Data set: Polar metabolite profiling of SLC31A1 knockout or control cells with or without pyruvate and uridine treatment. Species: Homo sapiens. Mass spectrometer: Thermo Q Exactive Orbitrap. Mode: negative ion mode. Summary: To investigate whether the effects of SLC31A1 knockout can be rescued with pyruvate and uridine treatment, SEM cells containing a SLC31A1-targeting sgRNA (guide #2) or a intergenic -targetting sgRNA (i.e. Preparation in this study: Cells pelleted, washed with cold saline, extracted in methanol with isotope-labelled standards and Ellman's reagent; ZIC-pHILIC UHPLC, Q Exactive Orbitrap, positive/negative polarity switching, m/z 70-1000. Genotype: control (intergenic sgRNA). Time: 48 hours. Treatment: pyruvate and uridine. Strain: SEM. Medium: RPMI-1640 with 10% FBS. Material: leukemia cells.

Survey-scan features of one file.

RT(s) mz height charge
301 122.991 5.8e7 -
301 793.942 2.6e7 1
301 87.885 1.7e7 -
301 230.981 8.8e6 -
301 87.884 5.4e6 -
301 98.743 4.7e6 -
301 94.996 4.6e6 -
301 229.959 4.6e6 -
301 168.046 2.0e6 -
301 140.990 1.7e6 -
301 273.969 1.6e6 -
302 258.004 6.9e6 -
302 321.985 2.5e6 -
302 153.997 4.0e8 1
302 197.987 1.1e8 -
302 174.984 2.0e7 -
302 154.985 9.3e6 -
302 170.995 8.1e6 -
302 305.970 5.4e6 -
302 261.995 5.0e6 -
302 394.758 4.4e6 -
302 214.987 4.1e6 -
302 154.996 4.0e6 -
302 259.970 3.5e6 -
302 178.987 2.4e6 -
303 394.912 1.1e7 -
303 274.980 8.2e6 -
303 306.949 2.8e6 -
304 232.974 1.5e7 -
304 257.970 1.3e7 -
304 199.982 5.8e6 -
305 276.988 3.4e7 1
305 94.996 4.7e6 -
305 232.986 3.9e6 -
305 214.995 3.0e6 -
306 395.020 1.1e7 -
307 260.987 2.3e7 -
307 257.872 6.0e6 -
307 306.967 4.6e6 -
307 395.179 4.0e6 -
307 175.486 2.5e6 -
307 135.056 1.7e6 -
308 258.095 5.1e6 -
308 394.896 4.2e6 -
308 107.991 7.6e6 -
308 106.996 4.8e6 -
308 139.985 3.4e6 -
308 261.974 2.9e6 -
308 123.986 2.5e6 -
308 111.994 2.4e6 -
308 200.013 2.3e6 -
308 795.941 2.0e6 -
308 234.985 1.8e6 -
311 198.015 4.2e6 -
311 154.003 2.9e6 -
311 108.003 1.7e6 -
312 257.959 7.0e6 -
313 758.971 4.7e6 1
313 229.016 3.3e6 -
313 276.016 2.2e6 -
313 258.999 2.1e6 -
313 135.056 1.6e6 -
314 257.945 3.2e6 -
314 138.020 3.2e7 -
314 272.002 5.3e6 -
314 277.991 2.9e6 -
315 245.015 2.8e6 -
316 228.013 2.1e7 -
316 363.997 1.9e6 -
317 394.897 3.4e6 -
317 258.087 3.0e6 -
317 80.965 3.2e6 -
317 212.018 1.8e6 -
318 395.035 2.7e6 -
318 394.763 2.0e6 -
319 275.013 1.4e7 -
319 362.993 1.0e7 -
320 153.993 5.9e6 -
320 258.092 3.0e6 -
322 269.039 6.8e6 -
323 395.172 2.1e6 -
326 257.959 2.7e6 -
326 94.981 2.7e6 -
328 153.993 3.8e6 -
330 258.010 2.8e6 -
333 110.991 9.7e6 -
335 154.985 2.7e6 -
335 106.996 1.9e6 -
336 257.959 3.1e6 -
338 258.010 2.2e6 -
338 142.999 2.3e6 -
338 141.019 1.9e6 -
339 177.041 3.8e6 -
339 123.999 3.7e6 -
339 394.758 1.9e6 1
341 137.105 1.7e6 -
342 130.087 2.7e6 -
343 395.036 1.6e6 -
344 112.988 2.5e6 -
345 190.036 2.5e6 -
345 258.089 1.8e6 -
346 395.020 4.2e6 1
347 99.009 4.0e6 -
348 129.019 1.1e7 -
348 142.999 5.7e6 -
348 233.030 3.4e6 -
348 111.009 3.0e6 -
348 191.020 2.9e6 -
350 112.988 3.0e6 -
351 122.991 1.1e7 -
351 153.992 3.2e6 -
351 398.958 2.0e6 -
352 257.959 1.6e6 -
358 153.992 1.8e6 -
360 394.924 3.6e6 1
360 394.896 1.6e6 -
364 427.941 2.2e6 -
364 154.985 1.7e6 -
366 257.970 1.7e6 -
367 89.024 8.7e6 -
367 428.934 1.7e6 1
376 153.992 1.7e6 -
384 138.986 3.7e7 -
385 394.760 1.7e6 -
388 153.993 1.6e6 -
407 75.009 1.9e6 -
412 128.035 1.9e7 1
412 75.009 1.8e7 -
412 173.009 6.7e6 1
413 364.991 5.2e7 1
413 119.035 1.8e7 1
413 172.025 6.0e6 -
413 586.993 3.0e6 1
413 319.048 1.9e6 1
413 203.037 1.7e6 -
416 75.009 1.7e7 1
416 391.033 6.6e6 1
416 115.004 4.8e6 1
416 383.047 4.3e6 1
416 99.009 2.0e6 -
417 333.019 2.1e6 1
418 191.020 2.2e7 1
418 129.019 1.4e7 1
418 89.024 1.2e7 1
418 114.056 1.8e6 -
422 173.009 5.6e6 -
422 138.002 2.5e6 -
425 114.056 2.8e6 1
425 274.000 2.7e6 1
425 461.075 1.8e6 1
427 105.019 3.6e7 -
427 99.009 2.0e6 -
430 261.062 3.4e7 1
430 171.030 7.8e6 1
430 94.981 2.1e6 -
430 303.036 1.7e6 -
430 293.051 1.7e6 1
430 367.007 1.6e6 -
431 394.964 5.0e8 1
431 257.981 2.8e8 1
431 306.985 1.0e8 1
431 138.986 3.5e7 -
431 229.987 2.8e7 -
431 138.020 1.2e7 -
431 169.992 1.0e7 1
431 152.989 1.0e7 1
431 276.987 7.3e6 -
431 273.976 5.6e6 -
431 303.975 5.3e6 -
431 181.992 5.2e6 1
431 275.979 5.2e6 -
431 122.991 5.1e6 -
431 260.992 4.5e6 1
431 350.976 4.3e6 1
431 110.991 3.5e6 -
431 426.937 3.3e6 1
431 586.993 3.1e6 1
431 261.981 2.6e6 -
431 228.013 2.4e6 -
431 275.013 2.2e6 -
436 394.965 7.0e7 1
436 257.981 2.0e7 1
436 306.985 1.1e7 1
436 219.032 6.0e6 1
436 94.981 3.4e6 -
436 305.032 2.4e6 1
436 229.987 2.1e6 -
437 130.015 2.9e6 -
440 257.981 1.2e7 1
442 257.030 1.6e6 -
443 147.030 2.6e6 -
448 257.982 8.6e6 1
449 365.993 3.3e6 1
449 94.981 4.1e6 -
449 323.062 3.1e6 1
458 363.038 1.9e6 1
458 277.037 1.6e6 1
458 130.015 8.9e6 1
460 103.004 1.2e7 -
460 88.004 2.9e6 -
